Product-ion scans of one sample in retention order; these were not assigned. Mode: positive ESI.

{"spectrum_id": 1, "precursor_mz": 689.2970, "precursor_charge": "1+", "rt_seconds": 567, "productMz": [184.074, 198.992, 200.989, 333.084, 387.150, 388.154, 389.147, 521.109, 576.178, 577.172, 632.238, 633.235, 689.297], "intensity": [102, 47, 181, 220, 71, 81, 605, 132, 94, 778, 114, 999, 256]}

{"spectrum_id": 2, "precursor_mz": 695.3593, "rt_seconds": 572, "productMz": [184.090, 185.082, 309.302, 310.299, 597.220, 633.804, 634.961, 635.728, 637.112, 639.382, 657.166, 659.293, 676.642, 677.472], "intensity": [999, 104, 145, 140, 160, 122, 396, 139, 446, 154, 225, 202, 201, 361]}

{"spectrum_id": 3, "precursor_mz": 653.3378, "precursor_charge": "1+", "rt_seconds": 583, "productMz": [181.027, 369.184, 447.171, 541.160, 597.219, 621.312, 653.345], "intensity": [236, 999, 316, 62, 114, 62, 112]}

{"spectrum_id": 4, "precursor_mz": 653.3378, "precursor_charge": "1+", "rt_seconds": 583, "productMz": [369.139, 447.122, 597.199], "intensity": [999, 278, 308]}

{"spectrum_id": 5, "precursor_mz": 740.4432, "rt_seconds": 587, "productMz": [133.086, 184.074, 369.184, 447.171, 621.315, 653.343], "intensity": [53, 319, 999, 331, 45, 52]}

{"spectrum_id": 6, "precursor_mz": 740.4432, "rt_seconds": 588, "productMz": [369.149, 653.282], "intensity": [101, 999]}

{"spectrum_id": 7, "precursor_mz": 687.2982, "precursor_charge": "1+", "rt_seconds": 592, "productMz": [198.993, 331.087, 387.150, 519.112, 575.175, 631.237, 687.300], "intensity": [190, 233, 657, 144, 772, 999, 230]}

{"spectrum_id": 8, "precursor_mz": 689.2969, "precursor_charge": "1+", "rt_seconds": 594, "productMz": [198.993, 200.990, 332.090, 333.084, 387.150, 388.154, 389.147, 521.109, 575.176, 576.178, 577.172, 632.241, 633.235, 689.299], "intensity": [65, 161, 45, 205, 95, 134, 575, 140, 46, 165, 753, 216, 999, 234]}

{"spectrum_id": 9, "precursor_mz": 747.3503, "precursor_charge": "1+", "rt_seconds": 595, "productMz": [687.296, 688.333, 689.331], "intensity": [185, 448, 999]}

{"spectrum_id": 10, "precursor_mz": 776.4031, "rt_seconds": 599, "productMz": [315.121, 562.006, 569.027, 642.378, 649.585, 673.259, 687.299, 688.299, 689.262, 716.293, 718.224, 759.557], "intensity": [41, 40, 42, 43, 84, 83, 125, 122, 999, 100, 69, 48]}

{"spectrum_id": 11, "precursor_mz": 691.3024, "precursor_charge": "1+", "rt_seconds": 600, "productMz": [200.990, 333.084, 334.088, 389.147, 390.151, 391.154, 522.112, 577.172, 578.175, 579.178, 633.234, 634.238, 635.241, 691.305], "intensity": [286, 217, 192, 440, 617, 272, 155, 216, 855, 655, 113, 989, 999, 300]}

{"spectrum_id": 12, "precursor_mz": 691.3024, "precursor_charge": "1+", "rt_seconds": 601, "productMz": [578.157, 633.356, 634.270, 635.124], "intensity": [47, 157, 999, 580]}

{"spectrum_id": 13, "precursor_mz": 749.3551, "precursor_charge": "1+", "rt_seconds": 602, "productMz": [688.529, 689.387, 690.393, 691.355, 731.597], "intensity": [42, 404, 999, 415, 51]}

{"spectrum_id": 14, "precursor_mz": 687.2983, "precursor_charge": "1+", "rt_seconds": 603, "productMz": [198.993, 331.087, 387.150, 519.112, 575.175, 631.237, 687.301], "intensity": [180, 232, 653, 143, 761, 999, 232]}

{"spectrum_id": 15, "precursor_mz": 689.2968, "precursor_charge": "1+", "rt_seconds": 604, "productMz": [198.993, 200.990, 332.090, 333.084, 387.150, 388.153, 389.147, 521.109, 575.173, 576.177, 577.172, 632.240, 633.235, 689.299], "intensity": [61, 164, 45, 210, 83, 118, 551, 138, 50, 160, 771, 194, 999, 241]}

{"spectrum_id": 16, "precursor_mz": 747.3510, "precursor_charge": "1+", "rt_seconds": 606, "productMz": [529.512, 547.378, 620.187, 685.240, 686.825, 687.522, 688.354, 689.331, 711.833, 729.682, 739.294], "intensity": [42, 59, 199, 45, 42, 115, 307, 999, 65, 121, 54]}

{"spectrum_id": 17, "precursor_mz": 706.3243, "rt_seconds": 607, "productMz": [621.248, 622.222, 646.326, 671.309, 688.238, 689.236], "intensity": [69, 42, 45, 48, 94, 999]}

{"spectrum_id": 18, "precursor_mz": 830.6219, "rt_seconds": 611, "productMz": [311.340, 443.353, 698.446, 812.868, 813.679], "intensity": [524, 40, 117, 85, 999]}

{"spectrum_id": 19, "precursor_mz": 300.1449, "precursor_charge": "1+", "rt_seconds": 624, "productMz": [240.174, 241.060, 254.311, 257.121, 282.218, 283.139], "intensity": [50, 47, 107, 64, 333, 999]}

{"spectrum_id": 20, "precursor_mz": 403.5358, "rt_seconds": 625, "productMz": [103.061, 174.149, 175.120, 269.318, 270.197, 301.190, 329.108, 343.180, 345.168, 359.192, 375.448, 385.464, 386.270, 387.139], "intensity": [344, 447, 283, 183, 424, 227, 429, 173, 277, 185, 371, 999, 297, 166]}

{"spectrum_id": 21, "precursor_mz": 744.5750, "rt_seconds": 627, "productMz": [133.086, 134.090, 177.113, 184.075, 311.295, 312.299, 313.301], "intensity": [161, 51, 59, 42, 873, 999, 372]}

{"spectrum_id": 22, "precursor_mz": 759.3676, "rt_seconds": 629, "productMz": [133.086, 177.112, 219.175, 374.207, 387.150, 505.235, 506.237, 561.160, 589.198, 617.217, 645.252, 673.284, 701.314, 703.260], "intensity": [93, 56, 157, 78, 211, 77, 105, 57, 79, 101, 485, 78, 999, 216]}

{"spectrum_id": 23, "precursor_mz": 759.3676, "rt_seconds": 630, "productMz": [505.207, 506.198, 699.360, 701.271, 703.226, 741.423], "intensity": [105, 42, 45, 999, 140, 43]}

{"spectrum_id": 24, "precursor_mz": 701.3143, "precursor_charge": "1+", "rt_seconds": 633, "productMz": [311.315, 312.328, 313.312, 589.226, 645.267, 683.512, 684.524], "intensity": [84, 104, 67, 47, 999, 612, 118]}

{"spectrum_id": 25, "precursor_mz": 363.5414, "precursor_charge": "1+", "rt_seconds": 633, "productMz": [90.126, 109.101, 152.841, 164.923, 182.177, 204.939, 221.032, 286.323, 349.008], "intensity": [999, 866, 509, 434, 497, 874, 597, 552, 509]}

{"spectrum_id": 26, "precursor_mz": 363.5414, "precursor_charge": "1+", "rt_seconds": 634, "productMz": [99.100, 123.098, 149.081, 177.212, 195.204, 247.181, 257.199, 302.674, 303.283, 305.232, 306.093, 307.141, 319.237, 327.316], "intensity": [280, 160, 298, 241, 436, 999, 148, 332, 263, 589, 150, 155, 198, 158]}

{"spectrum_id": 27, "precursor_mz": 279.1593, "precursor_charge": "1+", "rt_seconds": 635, "productMz": [149.024, 279.157], "intensity": [999, 46]}

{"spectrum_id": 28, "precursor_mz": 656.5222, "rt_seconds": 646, "productMz": [133.086, 311.295, 312.298, 313.301, 600.258], "intensity": [106, 859, 999, 744, 51]}

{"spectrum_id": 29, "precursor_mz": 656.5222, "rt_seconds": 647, "productMz": [311.316, 312.306, 313.285, 638.669, 639.486], "intensity": [138, 173, 113, 306, 999]}

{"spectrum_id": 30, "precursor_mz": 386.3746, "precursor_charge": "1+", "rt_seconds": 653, "productMz": [93.070, 95.086, 119.086, 133.055, 143.915, 182.922, 214.168, 259.258, 265.821, 339.963], "intensity": [668, 999, 723, 525, 550, 439, 574, 609, 561, 610]}

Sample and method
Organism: Homo sapiens
Acquired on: LTQ Velos ETD
Run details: method: lipidomics LC-MS/MS positive mode; material: cerebrospinal fluid; clinical group: reference population (no known metabolic disease)
Title: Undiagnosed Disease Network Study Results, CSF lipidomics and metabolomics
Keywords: metabolomics, lipidomics, rare disease, undiagnosed diseases, cerebrospinal fluid
